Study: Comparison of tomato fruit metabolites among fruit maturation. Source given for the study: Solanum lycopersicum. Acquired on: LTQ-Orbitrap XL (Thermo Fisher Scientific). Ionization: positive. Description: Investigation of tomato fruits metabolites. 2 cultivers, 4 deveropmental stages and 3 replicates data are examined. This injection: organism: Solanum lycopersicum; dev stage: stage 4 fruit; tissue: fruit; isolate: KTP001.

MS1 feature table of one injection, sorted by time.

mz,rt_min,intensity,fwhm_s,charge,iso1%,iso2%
577.984,0.25,3.6e4,17,-,-,-
578.242,0.28,4.1e4,10,-,-,-
578.332,0.31,3.9e4,21,-,-,-
326.976,0.38,3.8e4,11,-,-,-
578.348,0.47,4.0e4,15,-,-,-
195.088,0.60,3.4e5,16,-,-,-
199.131,0.63,6.1e4,9,-,-,-
578.193,0.70,9.9e4,4,-,-,-
255.939,0.70,9.5e4,6,-,-,-
326.976,0.70,6.1e4,12,-,-,-
296.943,0.72,3.4e5,5,-,-,-
261.031,0.72,3.3e5,6,1,22,-
216.951,0.72,3.3e5,5,-,-,-
337.969,0.72,3.3e5,6,-,-,-
309.974,0.72,3.0e5,5,-,-,-
426.901,0.72,2.8e5,5,-,-,-
130.040,0.72,2.8e5,6,-,-,-
496.909,0.72,2.4e5,5,-,-,-
524.904,0.72,2.2e5,5,-,-,-
187.082,0.72,2.2e5,6,-,-,-
497.909,0.72,1.8e5,5,-,-,-
498.906,0.72,1.6e5,5,-,-,-
326.980,0.72,1.5e5,10,-,-,-
339.967,0.72,1.5e5,5,-,-,-
298.940,0.72,1.4e5,5,-,-,-
311.972,0.72,1.3e5,5,-,-,-
314.953,0.72,1.2e5,5,-,-,-
353.947,0.72,1.2e5,5,-,-,-
143.997,0.72,1.2e5,5,-,-,-
578.336,0.72,1.2e5,14,-,-,-
286.958,0.72,1.1e5,9,-,-,-
310.975,0.72,1.1e5,5,-,-,-
190.041,0.72,1.1e5,9,-,-,-
122.532,0.72,1.0e5,6,-,-,-
190.036,0.72,9.4e4,10,-,-,-
240.953,0.72,9.4e4,5,-,-,-
578.280,0.72,9.1e4,11,-,-,-
143.050,0.72,8.8e4,6,-,-,-
190.029,0.72,6.5e4,10,-,-,-
125.039,0.72,5.6e4,5,-,-,-
190.025,0.72,4.3e4,8,-,-,-
258.998,0.74,3.1e5,6,-,-,-
249.046,0.74,3.0e5,7,-,-,-
186.044,0.74,2.7e5,6,-,-,-
398.906,0.74,2.7e5,5,-,-,-
227.984,0.74,2.7e5,6,-,-,-
218.984,0.74,2.6e5,6,-,-,-
115.988,0.74,2.4e5,5,-,-,-
122.537,0.74,2.3e5,7,-,-,-
231.035,0.74,2.2e5,6,-,-,-
102.970,0.74,2.1e5,6,-,-,-
228.968,0.74,2.0e5,3,-,-,-
271.946,0.74,1.8e5,3,-,-,-
145.017,0.74,1.7e5,6,-,-,-
578.265,0.74,1.7e5,5,-,-,-
129.979,0.74,1.7e5,6,-,-,-
214.918,0.74,1.6e5,3,-,-,-
190.051,0.74,1.6e5,7,-,-,-
190.069,0.74,1.5e5,7,-,-,-
578.247,0.74,1.5e5,6,-,-,-
578.373,0.74,1.5e5,5,-,-,-
160.993,0.74,1.5e5,6,-,-,-
190.059,0.74,1.4e5,7,-,-,-
257.977,0.74,1.4e5,5,-,-,-
189.097,0.74,1.4e5,6,-,-,-
112.112,0.74,1.3e5,8,-,-,-
113.532,0.74,1.3e5,6,-,-,-
149.953,0.74,1.3e5,5,-,-,-
578.142,0.74,1.2e5,6,-,-,-
190.084,0.74,1.2e5,7,-,-,-
578.129,0.74,1.1e5,5,-,-,-
197.041,0.74,1.1e5,7,-,-,-
124.024,0.74,1.0e5,6,-,-,-
314.918,0.74,9.8e4,5,-,-,-
190.088,0.74,9.6e4,7,-,-,-
578.389,0.74,9.1e4,7,-,-,-
578.326,0.74,8.4e4,6,-,-,-
220.981,0.74,8.2e4,3,-,-,-
213.024,0.74,7.9e4,5,-,-,-
198.357,0.74,7.6e4,6,-,-,-
148.976,0.74,7.3e4,6,-,-,-
190.018,0.74,6.8e4,23,-,-,-
131.542,0.74,6.6e4,8,-,-,-
199.215,0.74,6.4e4,7,-,-,-
190.100,0.74,5.9e4,9,-,-,-
796.534,0.74,5.2e4,6,-,-,-
307.992,0.74,4.9e4,6,-,-,-
190.104,0.74,4.7e4,7,-,-,-
190.118,0.74,4.5e4,26,-,-,-
190.011,0.74,3.6e4,5,-,-,-
199.134,0.76,2.8e5,14,-,-,-
326.991,0.76,2.4e5,5,-,-,-
578.164,0.76,2.1e5,4,-,-,-
190.076,0.76,1.4e5,7,-,-,-
251.160,0.76,1.4e5,6,-,-,-
179.981,0.76,1.4e5,4,-,-,-
578.224,0.76,1.3e5,6,-,-,-
578.201,0.76,1.2e5,6,-,-,-
198.353,0.76,1.1e5,7,-,-,-
578.304,0.76,9.7e4,9,-,-,-
174.025,0.76,9.5e4,7,-,-,-
129.139,0.78,2.5e5,8,-,-,-
215.088,0.78,1.8e5,7,-,-,-
578.456,0.78,7.3e4,9,-,-,-
219.026,0.80,2.4e5,6,-,-,-
429.240,0.80,1.3e5,5,-,-,-
234.181,0.80,1.0e5,9,-,-,-
273.136,0.83,3.0e5,6,-,-,-
270.962,0.83,2.6e5,4,-,-,-
222.029,0.83,2.2e5,7,-,-,-
183.959,0.83,7.8e4,6,-,-,-
371.025,0.85,1.8e5,3,-,-,-
189.135,0.87,3.3e5,3,-,-,-
578.493,0.87,1.5e5,6,-,-,-
182.956,0.87,5.1e4,13,-,-,-
578.236,0.87,3.6e4,6,-,-,-
399.144,0.88,3.4e5,3,-,-,-
203.053,0.88,1.9e5,5,-,-,-
326.985,0.88,1.7e5,7,-,-,-
279.048,0.88,1.1e5,9,-,-,-
546.597,0.88,9.7e4,6,-,-,-
284.135,0.88,6.8e4,6,-,-,-
199.153,0.88,4.1e4,7,-,-,-
432.171,0.90,2.5e5,5,-,-,-
105.068,0.90,2.3e5,6,-,-,-
282.087,0.90,2.2e5,8,-,-,-
192.055,0.90,1.6e5,8,-,-,-
462.182,0.90,9.9e4,6,-,-,-
365.105,0.90,8.6e4,14,-,-,-
201.016,0.90,7.9e4,7,-,-,-
457.022,0.90,6.6e4,19,-,-,-
793.402,0.90,6.4e4,15,-,-,-
476.161,0.92,3.0e5,17,-,-,-
160.097,0.92,3.0e5,7,-,-,-
191.103,0.92,2.9e5,6,-,-,-
351.069,0.92,2.3e5,5,-,-,-
204.087,0.92,2.2e5,28,-,-,-
489.193,0.92,2.1e5,6,-,-,-
276.119,0.92,1.9e5,6,-,-,-
270.118,0.92,1.8e5,9,-,-,-
475.177,0.92,1.7e5,6,-,-,-
187.108,0.92,1.5e5,7,-,-,-
176.103,0.92,1.3e5,9,-,-,-
206.102,0.92,1.2e5,8,-,-,-
578.405,0.92,1.2e5,16,-,-,-
327.007,0.92,1.1e5,7,-,-,-
309.129,0.92,9.8e4,13,-,-,-
307.042,0.92,8.4e4,16,-,-,-
190.091,0.92,7.5e4,18,-,-,-
108.048,0.92,6.5e4,7,-,-,-
543.132,0.92,6.4e4,18,-,-,-
448.166,0.92,5.9e4,17,-,-,-
173.092,0.92,5.4e4,7,-,-,-
198.343,0.92,4.7e4,28,-,-,-
199.109,0.92,4.5e4,11,-,-,-
170.081,0.94,3.3e5,5,-,-,-
277.103,0.94,3.2e5,5,-,-,-
118.088,0.94,3.1e5,5,-,-,-
361.053,0.94,3.0e5,3,-,-,-
162.076,0.94,3.0e5,6,-,-,-
199.130,0.94,2.7e5,10,-,-,-
326.999,0.94,2.3e5,11,-,-,-
101.060,0.94,2.0e5,6,-,-,-
386.026,0.94,1.9e5,10,-,-,-
330.059,0.94,1.3e5,6,-,-,-
144.066,0.94,1.2e5,14,-,-,-
258.109,0.94,1.1e5,7,-,-,-
174.076,0.94,1.1e5,3,-,-,-
190.033,0.94,1.1e5,19,-,-,-
393.043,0.94,9.8e4,9,-,-,-
346.957,0.94,7.8e4,19,-,-,-
190.024,0.94,7.6e4,31,-,-,-
152.071,0.94,7.5e4,12,-,-,-
190.095,0.94,7.2e4,16,-,-,-
190.021,0.94,6.5e4,17,-,-,-
199.122,0.94,6.2e4,16,-,-,-
154.086,0.94,6.2e4,7,-,-,-
198.357,0.94,6.0e4,21,-,-,-
190.011,0.94,5.5e4,10,-,-,-
190.015,0.94,5.3e4,16,-,-,-
190.107,0.94,4.7e4,14,-,-,-
233.006,0.94,4.2e4,22,-,-,-
198.340,0.94,3.9e4,7,-,-,-
168.066,0.94,3.9e4,8,-,-,-
123.047,0.96,3.3e5,11,-,-,-
151.062,0.96,3.0e5,6,-,-,-
122.027,0.96,3.0e5,8,-,-,-
326.994,0.96,2.8e5,10,-,-,-
310.113,0.96,2.7e5,5,-,-,-
215.016,0.96,2.1e5,8,-,-,-
147.082,0.96,1.8e5,6,-,-,-
190.060,0.96,1.7e5,22,-,-,-
152.054,0.96,1.7e5,9,-,-,-
190.053,0.96,1.6e5,18,-,-,-
578.033,0.96,1.5e5,7,3,103,-
106.069,0.96,1.5e5,5,-,-,-
147.071,0.96,1.5e5,11,-,-,-
190.064,0.96,1.5e5,19,-,-,-
190.057,0.96,1.5e5,30,-,-,-
282.082,0.96,1.5e5,5,-,-,-
190.047,0.96,1.5e5,18,-,-,-
190.043,0.96,1.4e5,17,-,-,-
190.072,0.96,1.4e5,19,-,-,-
147.070,0.96,1.4e5,11,-,-,-
190.040,0.96,1.4e5,17,-,-,-
578.159,0.96,1.4e5,8,-,-,-
322.055,0.96,1.2e5,8,-,-,-
190.079,0.96,1.2e5,18,-,-,-
190.036,0.96,1.2e5,31,-,-,-
326.072,0.96,1.1e5,5,-,-,-
472.247,0.96,1.1e5,19,-,-,-
199.127,0.96,1.1e5,15,-,-,-
578.222,0.96,1.0e5,7,-,-,-
284.080,0.96,1.0e5,8,-,-,-
219.098,0.96,1.0e5,9,-,-,-
198.349,0.96,9.9e4,17,-,-,-
194.048,0.96,9.3e4,9,-,-,-
149.058,0.96,9.2e4,12,-,-,-
190.028,0.96,9.0e4,18,-,-,-
241.155,0.96,8.9e4,6,-,-,-
340.087,0.96,8.6e4,10,-,-,-
578.257,0.96,8.5e4,15,-,-,-
377.048,0.96,7.2e4,11,-,-,-
301.043,0.96,6.0e4,11,-,-,-
251.070,0.96,5.8e4,8,-,-,-
190.127,0.96,5.5e4,8,-,-,-
245.077,0.96,5.4e4,10,-,-,-
190.103,0.96,5.3e4,14,-,-,-
129.102,0.96,5.1e4,8,-,-,-
796.524,0.96,5.1e4,14,-,-,-
199.113,0.96,4.4e4,17,-,-,-
184.073,0.98,3.4e5,15,-,-,-
138.091,0.98,3.2e5,6,-,-,-
407.031,0.98,1.5e5,10,-,-,-
131.047,0.98,1.4e5,8,-,-,-
524.197,0.98,1.0e5,9,-,-,-
578.116,0.98,9.1e4,11,-,-,-
578.059,0.98,8.8e4,14,-,-,-
199.139,0.98,7.2e4,7,-,-,-
199.214,0.98,6.2e4,15,-,-,-
199.146,0.98,6.2e4,16,-,-,-
170.009,0.98,4.0e4,16,-,-,-
256.030,0.98,3.9e4,7,-,-,-
587.094,1.00,2.7e5,14,1,28,-
148.073,1.00,2.4e5,10,-,-,-
199.132,1.00,2.4e5,17,-,-,-
577.988,1.00,2.0e5,9,-,-,-
578.013,1.00,1.4e5,6,-,-,-
578.050,1.00,1.3e5,13,-,-,-
577.969,1.00,1.3e5,7,-,-,-
105.037,1.00,1.2e5,11,-,-,-
578.072,1.00,9.8e4,10,-,-,-
577.944,1.00,8.6e4,10,-,-,-
164.092,1.00,8.4e4,12,-,-,-
199.149,1.00,6.6e4,18,-,-,-
199.124,1.00,6.1e4,10,-,-,-
294.118,1.00,5.9e4,10,-,-,-
199.051,1.00,5.5e4,11,-,-,-
498.929,1.02,2.2e5,8,-,-,-
578.001,1.02,8.3e4,13,-,-,-
198.352,1.02,7.8e4,8,-,-,-
680.035,1.02,7.3e4,22,-,-,-
103.058,1.04,1.1e5,15,-,-,-
578.088,1.04,8.6e4,8,-,-,-
158.081,1.04,5.7e4,16,-,-,-
130.035,1.04,3.9e4,5,-,-,-
578.177,1.05,1.2e5,18,-,-,-
578.102,1.05,1.0e5,13,-,-,-
131.034,1.05,9.7e4,14,-,-,-
130.058,1.05,9.1e4,9,-,-,-
304.150,1.05,6.5e4,13,-,-,-
444.986,1.05,5.4e4,10,-,-,-
332.074,1.05,4.6e4,11,-,-,-
395.067,1.07,2.6e5,13,-,-,-
557.120,1.07,1.3e5,9,-,-,-
147.087,1.07,9.3e4,15,-,-,-
147.067,1.07,8.4e4,9,-,-,-
298.993,1.07,7.3e4,11,-,-,-
148.069,1.07,7.3e4,7,-,-,-
133.099,1.07,7.1e4,6,-,-,-
176.011,1.07,4.2e4,8,-,-,-
767.158,1.07,3.9e4,6,-,-,-
214.048,1.07,3.5e4,9,-,-,-
176.092,1.09,2.2e5,15,-,-,-
578.268,1.09,1.4e5,9,-,-,-
578.326,1.09,1.1e5,8,-,-,-
248.113,1.09,5.7e4,10,-,-,-
591.108,1.09,5.4e4,14,-,-,-
128.042,1.09,4.1e4,30,-,-,-
397.065,1.09,4.0e4,10,-,-,-
575.131,1.11,1.3e5,15,-,-,-
578.440,1.11,9.0e4,7,-,-,-
603.072,1.11,6.1e4,13,-,-,-
312.165,1.11,5.6e4,12,-,-,-
226.011,1.13,2.9e5,9,-,-,-
289.092,1.13,9.8e4,13,-,-,-
457.008,1.13,5.4e4,12,-,-,-
477.164,1.13,4.3e4,12,-,-,-
259.081,1.13,3.9e4,11,-,-,-
474.218,1.15,1.8e5,12,1,22,-
343.123,1.15,1.4e5,19,-,-,-
302.040,1.15,4.9e4,12,-,-,-
311.001,1.15,4.3e4,13,-,-,-
517.125,1.15,3.6e4,5,-,-,-
552.177,1.15,3.6e4,7,-,-,-
195.088,1.17,2.5e5,16,-,-,-
427.017,1.17,8.1e4,12,-,-,-
290.076,1.17,5.9e4,11,-,-,-
296.058,1.17,4.5e4,12,-,-,-
362.999,1.19,6.2e4,9,-,-,-
578.378,1.19,5.1e4,20,-,-,-
337.062,1.19,4.6e4,11,-,-,-
340.124,1.21,1.2e5,8,-,-,-
397.056,1.21,7.3e4,12,-,-,-
200.044,1.21,4.5e4,11,-,-,-
607.080,1.21,3.9e4,8,-,-,-
141.018,1.23,1.7e5,5,-,-,-
325.043,1.23,1.1e5,7,-,-,-
361.153,1.23,7.2e4,14,-,-,-
326.976,1.25,1.1e5,14,-,-,-
219.098,1.25,1.0e5,6,-,-,-
256.082,1.27,3.4e5,6,-,-,-
407.031,1.27,2.5e5,8,-,-,-
124.039,1.27,2.4e5,5,-,-,-
136.062,1.27,1.6e5,4,-,-,-
346.047,1.27,1.5e5,5,-,-,-
386.026,1.27,1.3e5,9,-,-,-
238.092,1.27,1.0e5,7,-,-,-
578.137,1.27,6.8e4,9,-,-,-
578.043,1.27,5.2e4,12,-,-,-
109.065,1.27,4.2e4,17,-,-,-
211.133,1.27,4.1e4,16,-,-,-
139.003,1.29,3.1e5,6,-,-,-
134.063,1.29,2.4e5,6,-,-,-
263.087,1.29,2.0e5,6,-,-,-
321.093,1.29,2.0e5,5,-,-,-
274.092,1.29,1.9e5,8,-,-,-
664.116,1.29,1.9e5,5,1,14,-
251.070,1.29,1.6e5,5,-,-,-
599.058,1.29,1.6e5,6,-,-,-
372.114,1.29,1.4e5,6,-,-,-
342.085,1.29,1.4e5,4,-,-,-
162.022,1.29,1.3e5,5,-,-,-
102.037,1.29,1.2e5,5,-,-,-
470.144,1.29,1.1e5,5,-,-,-
252.054,1.29,1.1e5,5,-,-,-
131.016,1.29,1.1e5,4,-,-,-
233.113,1.29,1.1e5,7,-,-,-
233.059,1.29,9.7e4,6,-,-,-
309.088,1.29,9.6e4,4,-,-,-
349.067,1.29,9.4e4,4,-,-,-
222.097,1.29,7.7e4,7,-,-,-
168.066,1.29,6.5e4,6,-,-,-
324.059,1.29,5.5e4,4,-,-,-
344.134,1.29,5.2e4,5,-,-,-
339.092,1.29,5.2e4,6,-,-,-
218.102,1.29,4.0e4,11,-,-,-
105.037,1.31,2.6e5,7,-,-,-
364.065,1.31,2.6e5,5,-,-,-
162.076,1.31,2.3e5,6,-,-,-
332.134,1.31,2.2e5,5,-,-,-
250.038,1.31,2.2e5,5,-,-,-
215.016,1.31,2.1e5,9,-,-,-
162.058,1.31,1.8e5,5,-,-,-
423.017,1.31,1.8e5,11,-,-,-
152.071,1.31,1.7e5,5,-,-,-
326.964,1.31,1.4e5,4,-,-,-
282.120,1.31,1.3e5,5,-,-,-
256.129,1.31,1.3e5,5,-,-,-
154.086,1.31,1.3e5,5,-,-,-
188.092,1.31,1.2e5,8,-,-,-
578.499,1.31,1.1e5,14,-,-,-
282.082,1.31,9.4e4,8,-,-,-
457.028,1.31,4.9e4,11,-,-,-
117.055,1.31,4.7e4,21,-,-,-
172.097,1.31,3.6e4,13,-,-,-
438.981,1.33,1.8e5,7,-,-,-
199.128,1.33,1.5e5,20,-,-,-
578.317,1.33,1.0e5,8,-,-,-
292.103,1.33,9.5e4,11,-,-,-
123.055,1.33,8.9e4,13,-,-,-
578.184,1.33,6.8e4,15,-,-,-
131.047,1.33,6.1e4,8,-,-,-
160.043,1.33,6.1e4,5,-,-,-
208.064,1.33,5.6e4,6,-,-,-
631.008,1.33,4.8e4,6,-,-,-
229.155,1.33,3.6e4,5,-,-,-
261.144,1.35,1.6e5,8,-,-,-
615.035,1.35,1.3e5,7,-,-,-
344.091,1.35,8.4e4,5,-,-,-
578.197,1.35,7.3e4,11,-,-,-
315.048,1.35,5.3e4,7,-,-,-
111.080,1.35,3.9e4,22,-,-,-
237.087,1.35,3.9e4,33,-,-,-
437.104,1.37,3.3e5,6,-,-,-
409.019,1.37,2.6e5,12,-,-,-
194.085,1.37,2.4e5,6,-,-,-
454.130,1.37,1.9e5,6,-,-,-
241.155,1.37,1.6e5,31,-,-,-
137.046,1.37,1.1e5,5,-,-,-
